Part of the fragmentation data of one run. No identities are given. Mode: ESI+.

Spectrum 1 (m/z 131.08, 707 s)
m/z 79.000: 6
m/z 85.077: 15
m/z 88.005: 100
m/z 89.940: 4
m/z 97.010: 36
m/z 98.048: 4
m/z 107.951: 3
m/z 115.964: 20
m/z 116.972: 4

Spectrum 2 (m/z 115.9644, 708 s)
m/z 75.027: 36
m/z 85.077: 5
m/z 92.949: 95
m/z 93.037: 28
m/z 98.069: 9
m/z 107.923: 5
m/z 115.964: 100

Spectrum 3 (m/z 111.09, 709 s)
m/z 79.000: 3
m/z 88.005: 100
m/z 94.066: 3
m/z 97.010: 40
m/z 111.092: 91

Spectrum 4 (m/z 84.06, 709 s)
m/z 84.045: 88
m/z 84.056: 100
m/z 84.064: 42
m/z 84.081: 11

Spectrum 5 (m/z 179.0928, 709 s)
m/z 95.061: 16
m/z 110.072: 2
m/z 120.056: 4
m/z 137.082: 100
m/z 161.083: 2
m/z 179.093: 18

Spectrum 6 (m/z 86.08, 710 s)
m/z 85.077: 26
m/z 86.037: 5
m/z 86.044: 21
m/z 86.061: 82
m/z 86.080: 84
m/z 86.085: 100
m/z 86.097: 14

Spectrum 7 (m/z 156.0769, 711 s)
m/z 83.050: 4
m/z 97.077: 4
m/z 97.102: 3
m/z 98.048: 13
m/z 98.097: 2
m/z 110.072: 100
m/z 111.092: 4
m/z 114.066: 4
m/z 139.074: 11
m/z 156.080: 4

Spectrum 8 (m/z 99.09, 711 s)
m/z 79.000: 6
m/z 82.066: 8
m/z 87.005: 6
m/z 88.005: 100
m/z 97.010: 39
m/z 99.092: 4

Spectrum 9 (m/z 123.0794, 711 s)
m/z 90.949: 10
m/z 113.963: 11
m/z 123.081: 100

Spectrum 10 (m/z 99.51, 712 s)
m/z 79.000: 2
m/z 83.086: 7
m/z 88.005: 100
m/z 97.010: 42

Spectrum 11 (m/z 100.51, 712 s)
m/z 79.997: 3
m/z 83.050: 4
m/z 83.086: 31
m/z 88.005: 3
m/z 89.003: 100
m/z 98.008: 43

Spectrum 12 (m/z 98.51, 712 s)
m/z 77.999: 20
m/z 87.005: 100
m/z 90.948: 8
m/z 96.010: 8

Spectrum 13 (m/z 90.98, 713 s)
m/z 76.933: 2
m/z 79.000: 5
m/z 79.997: 2
m/z 84.946: 9
m/z 86.942: 5
m/z 88.005: 100
m/z 89.003: 43

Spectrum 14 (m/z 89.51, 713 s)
m/z 75.497: 5
m/z 77.999: 29
m/z 87.005: 100
m/z 87.506: 3

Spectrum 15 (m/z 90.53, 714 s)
m/z 79.000: 6
m/z 84.946: 10
m/z 88.005: 100

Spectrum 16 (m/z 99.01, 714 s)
m/z 77.999: 18
m/z 78.999: 3
m/z 84.946: 2
m/z 87.005: 78
m/z 88.005: 100
m/z 90.948: 7
m/z 96.010: 8
m/z 97.010: 36

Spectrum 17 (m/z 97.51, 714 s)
m/z 77.002: 22
m/z 86.007: 100
m/z 88.005: 4
m/z 88.953: 9
m/z 90.948: 12
m/z 95.012: 10

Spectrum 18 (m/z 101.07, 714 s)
m/z 79.998: 4
m/z 80.996: 2
m/z 83.050: 4
m/z 89.003: 100
m/z 90.001: 36
m/z 93.883: 3
m/z 98.008: 36
m/z 99.006: 20
m/z 101.071: 44

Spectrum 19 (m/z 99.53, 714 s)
m/z 79.000: 7
m/z 84.946: 4
m/z 88.005: 100
m/z 97.010: 39

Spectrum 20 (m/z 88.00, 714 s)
m/z 77.002: 16
m/z 85.007: 6
m/z 86.007: 100

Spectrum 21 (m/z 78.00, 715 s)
m/z 75.497: 100
m/z 77.999: 87

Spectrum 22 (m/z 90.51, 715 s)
m/z 79.000: 6
m/z 84.946: 11
m/z 87.005: 3
m/z 88.005: 100

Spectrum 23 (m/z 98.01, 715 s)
m/z 77.999: 19
m/z 86.007: 6
m/z 87.005: 100
m/z 90.948: 7
m/z 96.010: 5

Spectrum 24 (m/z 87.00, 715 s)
m/z 77.999: 38
m/z 85.007: 100

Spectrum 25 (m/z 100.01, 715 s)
m/z 76.934: 2
m/z 79.000: 6
m/z 79.997: 4
m/z 83.086: 11
m/z 84.946: 2
m/z 88.005: 100
m/z 89.003: 80
m/z 97.010: 35
m/z 98.008: 32

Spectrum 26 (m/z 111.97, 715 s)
m/z 79.997: 4
m/z 88.005: 7
m/z 88.953: 6
m/z 89.003: 100
m/z 97.010: 3
m/z 98.008: 40
m/z 111.969: 6

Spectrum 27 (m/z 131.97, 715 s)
m/z 88.005: 10
m/z 89.003: 4
m/z 90.904: 100
m/z 90.948: 5
m/z 97.010: 4
m/z 108.914: 6
m/z 113.964: 15
m/z 115.964: 2
m/z 121.966: 5
m/z 122.020: 3

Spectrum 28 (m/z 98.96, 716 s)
m/z 77.999: 19
m/z 87.005: 100
m/z 88.005: 35
m/z 90.948: 4
m/z 97.010: 15

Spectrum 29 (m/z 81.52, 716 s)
m/z 77.018: 2
m/z 79.019: 100
m/z 79.055: 11

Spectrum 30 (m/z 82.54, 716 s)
m/z 77.999: 28
m/z 80.035: 100
m/z 80.932: 12

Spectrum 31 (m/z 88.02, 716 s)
m/z 77.002: 28
m/z 85.007: 9
m/z 86.007: 100

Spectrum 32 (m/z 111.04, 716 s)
m/z 79.000: 4
m/z 87.005: 4
m/z 88.005: 100
m/z 97.010: 36

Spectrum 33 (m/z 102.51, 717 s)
m/z 79.019: 100
m/z 81.996: 6
m/z 84.960: 24
m/z 88.024: 25
m/z 91.001: 42
m/z 100.006: 10

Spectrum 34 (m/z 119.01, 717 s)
m/z 76.002: 10
m/z 76.934: 11
m/z 77.934: 19
m/z 83.931: 8
m/z 84.961: 9
m/z 85.008: 100
m/z 91.055: 74
m/z 95.944: 4
m/z 97.017: 4
m/z 113.964: 9

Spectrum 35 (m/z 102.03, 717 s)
m/z 79.019: 100
m/z 88.024: 26
m/z 90.001: 12
m/z 91.001: 8
m/z 99.007: 4

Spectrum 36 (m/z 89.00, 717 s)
m/z 77.002: 2
m/z 77.999: 55
m/z 86.007: 3
m/z 87.005: 100

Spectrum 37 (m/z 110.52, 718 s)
m/z 77.999: 20
m/z 85.007: 4
m/z 87.005: 100
m/z 88.005: 46
m/z 90.948: 3
m/z 96.010: 6
m/z 97.010: 18

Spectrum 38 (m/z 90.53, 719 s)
m/z 75.946: 3
m/z 78.999: 6
m/z 79.019: 9
m/z 84.946: 11
m/z 87.005: 6
m/z 88.005: 100

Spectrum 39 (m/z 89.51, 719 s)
m/z 75.497: 3
m/z 77.999: 23
m/z 87.005: 100
m/z 87.506: 2

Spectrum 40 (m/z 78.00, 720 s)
m/z 75.497: 82
m/z 78.000: 100

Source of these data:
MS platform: Q Exactive
Dose: 100 nM
Method: Q Exactive
Material: mixture of 137 standard compounds
Run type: standard
Dataset: 137 Standarts QE No Background
